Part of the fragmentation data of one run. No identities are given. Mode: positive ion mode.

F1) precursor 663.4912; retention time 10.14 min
- 113.9763:11
- 138.0590:9
- 139.9924:7
- 142.0080:17
- 156.9876:8
- 159.9804:10
- 166.0934:8
- 170.0019:9
- 175.9988:7
- 184.0197:18
- 185.0278:9
- 188.0131:12
- 189.0200:11
- 191.0022:7
- 198.0377:23
- 212.0530:10
- 226.0653:10
- 227.0687:8
- 257.0830:10
- 273.9292:8
- 282.1319:15
- 338.1920:48
- 339.2002:24
- 340.2025:8
- 341.2039:9
- 341.2393:8
- 354.2367:10
- 355.1900:8
- 357.2093:30
- 358.2177:12
- 375.3013:7
- 380.8011:8
- 439.2474:9
- 455.7572:7
- 540.0153:9
- 622.0349:100

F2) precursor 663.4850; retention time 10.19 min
- 113.1457:9
- 113.9744:11
- 130.9730:7
- 141.9709:13
- 159.9871:14
- 168.0084:8
- 170.0023:16
- 171.0267:7
- 179.1165:8
- 184.0145:31
- 187.0016:9
- 188.0101:16
- 190.0174:8
- 195.0982:7
- 198.0341:14
- 200.0913:7
- 202.0285:13
- 210.0536:10
- 240.0766:21
- 268.1071:15
- 318.1512:7
- 334.1646:7
- 336.1784:16
- 337.2007:9
- 338.1873:26
- 339.1951:32
- 340.1974:11
- 357.2084:21
- 358.2076:15
- 359.1963:10
- 374.2137:9
- 375.2149:11
- 622.0253:100
- 622.1035:11
- 623.0258:13
- 661.5427:11

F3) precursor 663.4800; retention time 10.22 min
- 49.9556:8
- 113.9732:11
- 124.0769:8
- 127.9941:15
- 142.0055:11
- 143.9832:12
- 159.9798:11
- 166.0859:8
- 170.0019:18
- 173.9941:13
- 184.0165:16
- 186.0692:8
- 188.0088:9
- 193.1527:9
- 210.1733:8
- 226.0610:20
- 233.1549:8
- 254.1001:9
- 280.1037:9
- 336.1727:10
- 337.1831:12
- 338.1855:18
- 339.1936:15
- 340.2010:10
- 356.2012:8
- 357.2035:20
- 375.2129:10
- 377.2485:9
- 409.1695:9
- 423.1019:8
- 439.2399:10
- 540.0019:17
- 622.0195:100
- 622.1315:8
- 623.0141:9
- 660.4854:8

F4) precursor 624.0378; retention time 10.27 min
- 269.9406:1
- 289.9462:1
- 290.9298:1
- 331.9565:2
- 351.9625:1
- 393.9733:4
- 413.9792:2
- 415.9750:2
- 455.9893:3
- 457.9850:1
- 475.9958:3
- 477.9930:6
- 540.0094:14
- 541.0116:2
- 558.0190:5
- 622.0336:100
- 624.0356:3

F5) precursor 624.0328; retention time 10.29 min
- 289.9421:1
- 331.9535:2
- 351.9598:2
- 393.9689:4
- 413.9758:2
- 415.9716:2
- 455.9868:3
- 475.9926:4
- 477.9886:6
- 540.0054:13
- 541.0068:1
- 558.0148:4
- 622.0290:100
- 624.0323:2

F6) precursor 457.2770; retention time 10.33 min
- 113.9654:13
- 119.0901:14
- 130.9328:16
- 135.0821:12
- 136.9274:15
- 151.9343:13
- 153.1594:14
- 155.0471:15
- 161.1251:13
- 167.0989:13
- 168.0638:12
- 176.9476:13
- 179.0161:12
- 191.9734:12
- 197.0583:14
- 225.2067:15
- 233.1508:15
- 237.1469:15
- 240.0146:12
- 245.0792:12
- 248.1258:13
- 251.1219:12
- 253.1514:16
- 279.8230:12
- 289.0929:17
- 337.1842:13
- 345.1563:57
- 346.1557:30
- 357.2873:15
- 385.2186:12
- 389.9695:13
- 393.2265:12
- 401.2159:100
- 402.2151:30
- 403.2264:17
- 455.3936:14

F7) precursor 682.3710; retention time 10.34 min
- 102.0665:5
- 159.9628:4
- 165.0246:18
- 182.0701:4
- 197.0845:4
- 201.0555:4
- 229.0882:7
- 232.1207:5
- 239.0744:6
- 241.0531:12
- 243.0179:6
- 264.2603:6
- 265.2512:4
- 283.2719:4
- 289.0231:4
- 291.9623:4
- 297.1151:10
- 298.1167:5
- 324.0208:4
- 338.1804:5
- 341.1477:5
- 353.1728:52
- 354.1753:15
- 355.1819:6
- 390.3374:4
- 525.1958:19
- 581.2535:35
- 582.2606:19
- 583.2585:7
- 637.3155:100
- 637.4028:5
- 638.3170:40
- 639.3207:14
- 643.2557:5
- 679.8819:4
- 682.3807:5

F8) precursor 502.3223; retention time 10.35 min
- 104.1069:8
- 115.1018:5
- 133.0583:5
- 140.9589:7
- 147.9923:5
- 149.0121:5
- 154.9421:8
- 161.8742:7
- 177.0784:5
- 179.0918:5
- 184.0622:6
- 184.8837:5
- 193.9908:6
- 280.9782:5
- 289.0843:6
- 309.0693:7
- 309.8141:6
- 317.8568:6
- 345.0949:5
- 345.1463:40
- 346.1453:17
- 359.1937:5
- 361.2086:8
- 379.9997:5
- 389.2661:6
- 392.2248:6
- 394.7996:5
- 401.2066:100
- 401.3991:7
- 402.2085:32
- 404.2116:6
- 441.2005:5
- 457.2694:16
- 458.2617:7
- 500.3461:8
- 500.4064:6

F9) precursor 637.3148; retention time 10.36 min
- 62.0435:14
- 95.0793:10
- 113.9722:10
- 142.0063:11
- 147.1140:13
- 165.0240:61
- 173.0273:11
- 175.8822:11
- 198.0214:26
- 223.0500:11
- 223.1243:10
- 229.0838:10
- 239.0714:36
- 241.0545:48
- 244.8931:13
- 251.1098:11
- 255.7965:12
- 265.2545:15
- 273.1238:10
- 285.1485:11
- 297.1160:27
- 298.1152:10
- 318.1652:10
- 332.2121:12
- 337.1613:11
- 339.1935:12
- 353.1718:100
- 354.1774:33
- 355.1842:21
- 362.9863:10
- 377.4080:10
- 525.1964:29
- 581.2539:61
- 581.3518:12
- 582.2506:38
- 637.3139:79

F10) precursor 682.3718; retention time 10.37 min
- 165.0251:24
- 173.0392:4
- 229.0923:8
- 238.0643:4
- 239.0724:6
- 240.0807:4
- 241.0547:24
- 242.9688:4
- 273.1770:4
- 297.1131:14
- 298.8332:5
- 327.1743:4
- 328.2070:5
- 339.1908:4
- 353.1735:72
- 354.1765:22
- 355.1767:6
- 372.0027:4
- 435.3547:4
- 525.1967:13
- 525.2568:6
- 526.2203:6
- 581.2569:50
- 581.3722:6
- 582.2594:20
- 582.3552:4
- 583.2630:6
- 624.5623:5
- 635.7344:4
- 637.3151:100
- 637.4537:4
- 638.3179:46
- 639.3224:14
- 639.7653:4
- 643.3450:4
- 682.3698:8

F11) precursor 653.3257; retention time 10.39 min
- 149.0367:6
- 155.0077:3
- 159.0787:3
- 161.0339:4
- 179.0456:7
- 199.0307:3
- 202.1614:3
- 221.0797:3
- 235.1190:4
- 245.0877:4
- 251.1884:3
- 277.0174:3
- 279.1092:5
- 305.1822:4
- 311.1307:6
- 316.0420:3
- 316.3000:3
- 330.2485:5
- 335.0359:3
- 337.1891:7
- 353.1769:10
- 361.9923:3
- 367.1947:20
- 385.2064:5
- 396.9846:3
- 424.7867:4
- 447.1624:5
- 498.2376:3
- 517.7344:3
- 581.2645:5
- 582.2626:4
- 597.2661:14
- 598.2702:3
- 637.3248:14
- 638.3297:9
- 653.3256:100

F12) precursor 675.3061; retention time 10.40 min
- 123.1130:5
- 129.9707:5
- 131.9519:4
- 151.1441:4
- 153.9897:4
- 171.0589:4
- 184.0702:8
- 185.0166:5
- 188.0042:7
- 205.1199:5
- 210.1150:5
- 220.0907:5
- 223.0792:4
- 233.1663:4
- 254.0508:5
- 276.8288:4
- 281.1317:5
- 309.1642:4
- 309.2726:4
- 310.1480:7
- 321.3150:4
- 335.1140:5
- 338.1878:6
- 339.1949:4
- 367.1929:4
- 370.3681:4
- 402.0742:4
- 407.1829:6
- 470.1896:4
- 501.1703:4
- 532.9283:6
- 576.4207:5
- 630.4436:5
- 643.2797:6
- 673.4697:4
- 675.3064:100

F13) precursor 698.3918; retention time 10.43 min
- 147.0612:3
- 161.0367:4
- 165.0342:5
- 168.0690:4
- 203.1433:3
- 228.1882:4
- 236.9455:4
- 275.1057:4
- 279.2291:3
- 281.1256:3
- 291.0029:4
- 302.0864:3
- 309.2070:4
- 312.1536:3
- 339.2079:4
- 353.1878:6
- 354.1847:3
- 358.1274:4
- 360.3239:3
- 367.2086:5
- 369.1807:4
- 383.1440:3
- 429.2166:4
- 476.2934:4
- 517.4341:4
- 597.2734:6
- 603.5377:3
- 605.3655:4
- 618.1830:3
- 653.3319:100
- 653.4559:5
- 654.2034:4
- 654.3343:36
- 654.5085:4
- 655.3372:16
- 656.3375:8

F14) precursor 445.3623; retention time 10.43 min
- 106.0733:8
- 121.1004:6
- 138.0997:9
- 139.1107:6
- 141.9715:6
- 144.9811:10
- 152.0837:8
- 162.9469:7
- 163.0134:18
- 172.1210:7
- 179.1359:8
- 184.0716:11
- 185.0774:7
- 192.1477:6
- 193.0222:6
- 195.0462:12
- 198.0420:6
- 210.9313:7
- 213.9502:9
- 217.9639:7
- 224.1316:7
- 229.9451:8
- 231.8904:7
- 234.8725:6
- 256.0766:10
- 265.2679:7
- 279.1062:7
- 318.8408:7
- 359.0835:6
- 367.1858:7
- 402.6939:8
- 420.1391:6
- 427.3284:8
- 428.9860:6
- 443.3371:6
- 445.3632:100

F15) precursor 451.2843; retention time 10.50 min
- 115.1011:11
- 124.9977:8
- 125.9826:9
- 135.1181:12
- 149.1336:10
- 154.0529:10
- 155.0018:11
- 169.0284:14
- 179.1459:12
- 180.0650:9
- 184.0209:14
- 184.0722:9
- 184.9524:11
- 186.0408:9
- 204.0050:11
- 210.0368:11
- 225.0994:11
- 262.8805:10
- 268.0918:9
- 270.0482:9
- 280.3362:10
- 289.2220:9
- 299.2840:9
- 311.1644:9
- 312.1747:10
- 321.2127:8
- 322.2039:9
- 323.0037:11
- 325.0755:9
- 329.1777:11
- 330.1871:9
- 370.2092:10
- 391.3626:9
- 412.2927:12
- 412.3250:9
- 451.2873:100

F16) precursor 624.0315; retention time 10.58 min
- 125.9907:1
- 269.9373:1
- 274.9311:1
- 289.9414:2
- 331.9527:2
- 351.9592:1
- 373.9661:1
- 393.9704:4
- 413.9747:2
- 415.9710:2
- 455.9865:3
- 457.9841:1
- 475.9919:3
- 477.9896:5
- 540.0050:13
- 541.0063:2
- 558.0159:4
- 622.0288:100
- 624.0334:2

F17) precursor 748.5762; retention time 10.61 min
- 84.8904:2
- 121.0993:5
- 124.9987:3
- 125.0421:2
- 149.1257:2
- 150.1312:2
- 151.1497:3
- 167.1410:2
- 169.9306:3
- 180.0373:2
- 184.0706:100
- 184.1267:2
- 185.0751:10
- 186.0747:2
- 196.0757:2
- 217.1614:2
- 264.2660:2
- 267.2677:4
- 308.2959:2
- 339.2846:4
- 340.2888:3
- 409.6568:3
- 428.7308:2
- 522.7150:2
- 530.3596:2
- 561.6719:2
- 604.3674:2
- 605.5445:26
- 605.6631:3
- 605.7414:2
- 606.5450:18
- 607.5488:2
- 608.5424:3
- 650.2883:3
- 746.5903:4
- 748.5775:4

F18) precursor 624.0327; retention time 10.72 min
- 125.9911:1
- 289.9439:1
- 331.9551:2
- 351.9595:2
- 393.9708:3
- 413.9758:2
- 415.9706:3
- 455.9876:3
- 475.9911:4
- 477.9899:5
- 540.0054:13
- 541.0084:2
- 558.0151:4
- 622.0289:100
- 624.0326:3

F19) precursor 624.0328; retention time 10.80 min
- 269.9353:1
- 289.9427:1
- 290.9277:1
- 331.9522:2
- 351.9586:1
- 393.9691:3
- 413.9752:3
- 415.9706:2
- 455.9850:3
- 457.9814:1
- 475.9905:4
- 477.9883:7
- 540.0049:15
- 541.0083:2
- 558.0151:4
- 622.0284:100
- 624.0317:3

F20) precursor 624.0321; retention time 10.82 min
- 289.9436:1
- 331.9529:3
- 351.9592:1
- 393.9688:4
- 413.9739:3
- 415.9715:3
- 455.9864:3
- 475.9921:3
- 477.9887:5
- 478.9850:1
- 540.0045:13
- 541.0073:2
- 558.0148:5
- 622.0287:100
- 624.0319:2

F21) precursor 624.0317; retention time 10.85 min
- 289.9433:2
- 290.9267:1
- 331.9547:2
- 351.9586:2
- 393.9697:4
- 413.9756:3
- 415.9700:2
- 455.9866:3
- 475.9919:4
- 477.9895:5
- 540.0055:13
- 541.0056:1
- 558.0161:5
- 622.0285:100
- 624.0327:2

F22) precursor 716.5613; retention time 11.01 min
- 97.1037:3
- 124.9996:5
- 184.0732:91
- 185.0776:4
- 219.2219:4
- 225.0792:4
- 247.2416:4
- 252.2667:34
- 253.2684:8
- 264.2674:100
- 265.2701:18
- 266.2866:5
- 268.2876:4
- 272.2507:5
- 273.2561:5
- 282.2779:26
- 283.2826:7
- 290.2503:3
- 293.1366:3
- 294.2744:4
- 296.2639:3
- 323.0896:3
- 337.1709:4
- 358.2519:4
- 478.3524:4
- 506.4890:8
- 507.4893:6
- 518.4922:29
- 519.4982:6
- 520.5092:8
- 536.5018:15
- 537.5020:11
- 538.5021:4
- 698.4807:3
- 698.5645:4
- 699.5552:10

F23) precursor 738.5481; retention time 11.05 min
- 149.0738:7
- 153.0192:6
- 165.0880:7
- 181.0888:6
- 184.0723:47
- 185.0748:10
- 213.0500:6
- 228.9757:6
- 239.9415:7
- 241.0173:7
- 253.1429:7
- 275.2344:7
- 329.2354:6
- 341.3072:6
- 355.2144:7
- 357.0150:7
- 375.2517:6
- 406.8895:7
- 415.2278:5
- 426.2856:7
- 427.3122:6
- 445.1765:6
- 453.1513:5
- 466.7908:6
- 493.3408:6
- 508.3634:6
- 512.0857:6
- 552.2250:5
- 559.2023:5
- 573.4502:6
- 594.5473:6
- 619.9445:5
- 623.3093:7
- 628.2819:6
- 683.5207:5
- 738.5468:100

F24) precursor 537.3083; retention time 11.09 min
- 95.0830:2
- 105.0746:2
- 116.0358:2
- 119.0877:2
- 150.9460:2
- 184.0695:2
- 187.0134:2
- 190.8055:2
- 199.0477:2
- 204.9209:2
- 225.0403:2
- 233.0726:3
- 241.9223:2
- 254.9268:2
- 264.2736:2
- 278.9204:2
- 286.2415:2
- 300.2100:2
- 326.1552:2
- 331.1787:3
- 341.3336:2
- 344.7945:2
- 378.2303:2
- 405.1671:2
- 409.2622:2
- 415.0576:2
- 425.8957:3
- 438.1083:2
- 483.4086:2
- 499.4170:2
- 519.8835:2
- 522.1794:2
- 522.2249:2
- 522.4747:2
- 535.2054:2
- 537.3088:100

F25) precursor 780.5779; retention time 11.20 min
- 95.0848:4
- 101.0708:4
- 104.1130:4
- 105.0787:4
- 114.1380:6
- 131.0820:4
- 137.0972:5
- 146.9825:8
- 157.1046:4
- 164.9935:5
- 175.1754:4
- 184.0730:100
- 185.0759:11
- 186.0773:8
- 201.1679:4
- 221.2278:4
- 265.1095:4
- 265.1418:4
- 296.9059:4
- 307.2947:4
- 330.2859:4
- 339.2897:4
- 340.2897:6
- 361.2726:5
- 363.2791:4
- 389.3009:16
- 390.3089:7
- 392.2861:4
- 393.2979:6
- 421.4728:4
- 542.2970:4
- 593.5380:5
- 596.9490:4
- 599.5024:4
- 639.5666:4
- 641.5778:6

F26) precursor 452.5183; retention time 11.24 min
- 101.0708:8
- 114.0912:9
- 118.9836:8
- 136.1167:8
- 138.0087:10
- 149.1053:9
- 156.9563:8
- 158.0390:9
- 171.0162:9
- 172.2046:8
- 183.0387:7
- 184.0727:9
- 184.1996:8
- 184.9876:12
- 187.0351:9
- 189.0025:8
- 200.0248:9
- 212.0530:8
- 256.9427:8
- 280.8192:9
- 298.1265:8
- 300.1480:9
- 301.1407:8
- 303.8788:8
- 309.1477:13
- 311.1686:15
- 329.1709:16
- 331.1715:8
- 334.1263:8
- 335.9309:9
- 347.1757:12
- 389.2420:8
- 413.1410:8
- 434.8110:10
- 450.1941:8
- 452.5161:100

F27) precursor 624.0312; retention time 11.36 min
- 125.9902:1
- 269.9355:1
- 287.9472:1
- 289.9443:2
- 290.9276:1
- 329.9570:1
- 331.9534:3
- 351.9570:2
- 373.9598:1
- 393.9690:5
- 413.9750:3
- 415.9711:2
- 455.9851:3
- 457.9799:1
- 475.9918:3
- 477.9879:6
- 540.0046:17
- 541.0060:2
- 558.0151:5
- 622.0284:100
- 624.0322:4

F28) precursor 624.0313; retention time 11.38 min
- 289.9425:1
- 290.9279:1
- 331.9524:2
- 351.9594:2
- 373.9611:1
- 393.9698:4
- 413.9757:3
- 415.9725:3
- 455.9852:3
- 457.9807:1
- 475.9921:4
- 477.9879:6
- 540.0055:14
- 541.0082:2
- 558.0139:6
- 622.0286:100
- 624.0317:3

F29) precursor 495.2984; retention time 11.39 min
- 121.1027:11
- 123.1217:14
- 125.0989:11
- 130.9964:10
- 140.0666:10
- 147.1168:9
- 149.0616:10
- 151.0877:9
- 155.1981:9
- 162.1360:10
- 165.1390:11
- 168.0356:9
- 199.0224:10
- 200.0388:12
- 228.8584:10
- 243.9486:11
- 244.8124:11
- 268.9423:11
- 289.1884:9
- 292.9663:9
- 311.2974:11
- 317.2103:16
- 322.3436:10
- 328.0822:10
- 337.1817:10
- 342.1089:10
- 342.3921:13
- 353.9305:10
- 368.9174:11
- 374.2204:11
- 377.0714:12
- 391.2446:10
- 395.0955:11
- 414.8026:10
- 492.2995:10
- 495.2976:100

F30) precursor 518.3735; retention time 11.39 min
- 138.0554:4
- 140.1019:5
- 149.0179:5
- 184.0670:7
- 191.9550:4
- 195.1352:5
- 207.0949:4
- 213.8399:5
- 213.9125:5
- 214.8905:4
- 292.9868:4
- 293.3510:4
- 295.1889:4
- 301.1372:4
- 305.1297:22
- 306.1354:10
- 306.1632:6
- 345.2302:4
- 347.2867:5
- 355.9378:4
- 361.1902:100
- 361.2565:5
- 362.1299:4
- 362.1959:25
- 363.1995:7
- 417.2527:43
- 418.0273:4
- 418.0680:4
- 418.2597:25
- 420.8526:4
- 432.4143:4
- 473.3163:20
- 474.3212:5
- 492.3381:4
- 515.1580:5
- 515.4423:4

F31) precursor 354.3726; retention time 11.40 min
- 116.1086:11
- 130.9964:6
- 135.1143:8
- 137.0250:6
- 144.1361:9
- 148.0868:12
- 148.9888:6
- 153.0757:8
- 169.9660:8
- 174.9912:9
- 181.0486:7
- 182.9822:7
- 184.0674:21
- 184.8828:7
- 185.0072:8
- 185.8761:7
- 189.1178:16
- 191.1873:9
- 213.0964:7
- 213.9474:10
- 216.0460:7
- 230.1404:22
- 237.1048:8
- 260.0812:7
- 264.2718:7
- 272.0383:7
- 272.8717:6
- 276.8163:9
- 279.8374:8
- 284.2951:29
- 284.3378:8
- 284.6932:11
- 340.7022:7
- 352.3206:6
- 352.3542:7
- 354.3736:100

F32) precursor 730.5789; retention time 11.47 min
- 95.0878:6
- 97.0654:6
- 109.1064:13
- 116.0819:6
- 126.1361:6
- 133.0991:6
- 135.1182:6
- 144.0745:6
- 153.1338:6
- 184.0750:100
- 185.0793:6
- 186.0812:6
- 221.0851:7
- 247.2093:6
- 247.2427:10
- 248.2387:6
- 264.2668:10
- 280.8753:7
- 292.3062:6
- 294.3152:8
- 306.9109:6
- 307.2986:7
- 308.3134:6
- 339.2918:79
- 340.0345:6
- 340.2956:24
- 341.2978:10
- 367.3255:6
- 392.2933:16
- 393.3054:13
- 419.2801:6
- 448.3277:8
- 449.2289:6
- 466.3333:9
- 532.5284:7
- 589.5569:10

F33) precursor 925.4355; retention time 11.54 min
- 109.0252:4
- 138.1021:5
- 181.0878:5
- 197.0812:19
- 198.0798:5
- 199.0845:4
- 201.0889:5
- 209.7724:5
- 219.0618:12
- 220.0644:4
- 226.9049:4
- 255.0852:4
- 267.1177:10
- 284.8106:4
- 307.1134:8
- 308.1175:4
- 315.0014:5
- 319.2527:4
- 371.1734:5
- 377.1528:8
- 395.1650:6
- 464.2712:4
- 465.2084:9
- 483.2102:12
- 483.2993:5
- 571.2292:4
- 631.5595:4
- 639.2408:4
- 763.4666:4
- 784.4639:4
- 837.3773:12
- 838.3616:4
- 840.4636:4
- 922.0021:8
- 923.3263:4
- 925.4376:100

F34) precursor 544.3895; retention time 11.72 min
- 104.1089:7
- 119.0899:8
- 181.0299:8
- 182.9957:7
- 199.0112:7
- 225.0433:7
- 226.8750:7
- 230.9924:7
- 237.1017:7
- 248.9445:8
- 266.2921:7
- 310.7961:7
- 331.1426:11
- 332.1417:7
- 334.1735:8
- 339.1703:8
- 341.1647:7
- 387.2076:31
- 387.2601:19
- 387.4362:7
- 388.2189:9
- 398.7667:10
- 419.2312:7
- 438.1333:7
- 443.2693:100
- 444.2721:57
- 445.2755:9
- 453.2570:7
- 473.8068:7
- 479.3265:7
- 491.3692:7
- 498.9861:8
- 499.3341:63
- 500.3264:20
- 501.3347:15
- 542.5493:8

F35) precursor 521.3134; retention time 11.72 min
- 109.1001:8
- 112.9961:8
- 149.0204:7
- 151.1457:7
- 166.0599:9
- 171.9960:7
- 174.0695:8
- 184.0728:16
- 185.0126:9
- 187.0378:7
- 188.8828:9
- 199.0028:7
- 207.1750:11
- 209.0562:8
- 209.1453:8
- 213.1747:9
- 225.1477:8
- 246.9382:7
- 251.1606:7
- 258.0400:8
- 270.1632:9
- 293.1161:8
- 339.2933:9
- 341.2051:7
- 347.1794:7
- 349.0449:8
- 366.9232:7
- 439.7075:7
- 445.3274:8
- 459.8105:8
- 465.3555:7
- 477.3093:8
- 481.2853:14
- 502.3309:8
- 505.4563:7
- 521.3127:100

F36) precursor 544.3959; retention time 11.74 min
- 113.0035:5
- 135.1179:4
- 184.0692:7
- 202.9300:5
- 218.8562:6
- 219.9662:6
- 235.0424:5
- 266.1129:5
- 275.0754:5
- 319.1066:5
- 322.2034:4
- 325.0141:5
- 331.1463:13
- 332.1573:6
- 335.0202:5
- 335.3040:4
- 343.0909:5
- 349.2227:4
- 350.1966:4
- 354.2032:5
- 387.2111:46
- 388.2195:6
- 395.1584:4
- 405.9635:5
- 443.2739:100
- 444.2754:49
- 446.2817:4
- 446.7338:4
- 456.4323:4
- 469.9724:4
- 492.3632:4
- 497.5088:5
- 497.6640:4
- 499.3341:33
- 500.3415:16
- 501.3504:4

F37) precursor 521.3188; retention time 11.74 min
- 104.1099:9
- 111.1034:7
- 113.0056:9
- 124.0927:10
- 151.0036:6
- 158.9640:7
- 169.0307:10
- 174.0737:7
- 184.0206:7
- 184.0742:23
- 197.0186:6
- 203.1765:6
- 207.1884:6
- 252.9333:9
- 258.1126:7
- 258.1542:7
- 264.1935:6
- 264.2711:7
- 264.2969:7
- 282.8074:6
- 287.8439:8
- 293.0678:6
- 336.2256:7
- 337.2141:6
- 339.2870:10
- 342.2041:7
- 403.3524:6
- 404.1149:6
- 413.7868:7
- 431.3939:6
- 436.9523:8
- 442.2914:8
- 481.2908:11
- 519.3175:8
- 519.4489:8
- 521.3165:100

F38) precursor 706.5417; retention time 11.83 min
- 49.8986:3
- 83.0533:3
- 124.8810:3
- 125.0013:3
- 138.0739:3
- 139.1061:3
- 163.0231:2
- 184.0722:100
- 184.1031:3
- 185.0776:8
- 185.9846:3
- 186.0765:5
- 195.0103:4
- 197.2262:2
- 227.0966:3
- 229.2134:2
- 235.1286:3
- 239.2390:4
- 257.2453:2
- 258.1295:2
- 279.0002:3
- 282.2772:4
- 292.2354:3
- 313.2742:14
- 313.3174:3
- 314.2728:5
- 316.6972:4
- 337.1745:3
- 341.3065:2
- 350.2567:3
- 361.2703:4
- 392.2957:4
- 565.5496:14
- 566.5583:8
- 655.3790:3
- 706.5344:9

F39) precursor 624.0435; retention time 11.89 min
- 289.9464:2
- 331.9607:2
- 351.9672:2
- 353.9605:1
- 393.9774:3
- 413.9835:3
- 415.9771:2
- 455.9931:3
- 457.9909:1
- 476.0019:4
- 477.9968:6
- 540.0151:14
- 541.0162:2
- 558.0258:5
- 622.0401:100
- 624.0457:3

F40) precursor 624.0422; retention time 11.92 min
- 269.9412:1
- 289.9464:2
- 331.9591:2
- 351.9640:2
- 393.9759:5
- 395.9731:1
- 413.9845:3
- 415.9785:2
- 455.9941:3
- 476.0017:4
- 477.9974:7
- 540.0123:14
- 541.0153:2
- 558.0235:5
- 622.0391:100
- 624.0428:3

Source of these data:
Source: Homo sapiens
MS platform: maXis
Run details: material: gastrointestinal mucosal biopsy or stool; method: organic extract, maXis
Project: Human dataset
Keywords: Human, Gastrointestinal tract
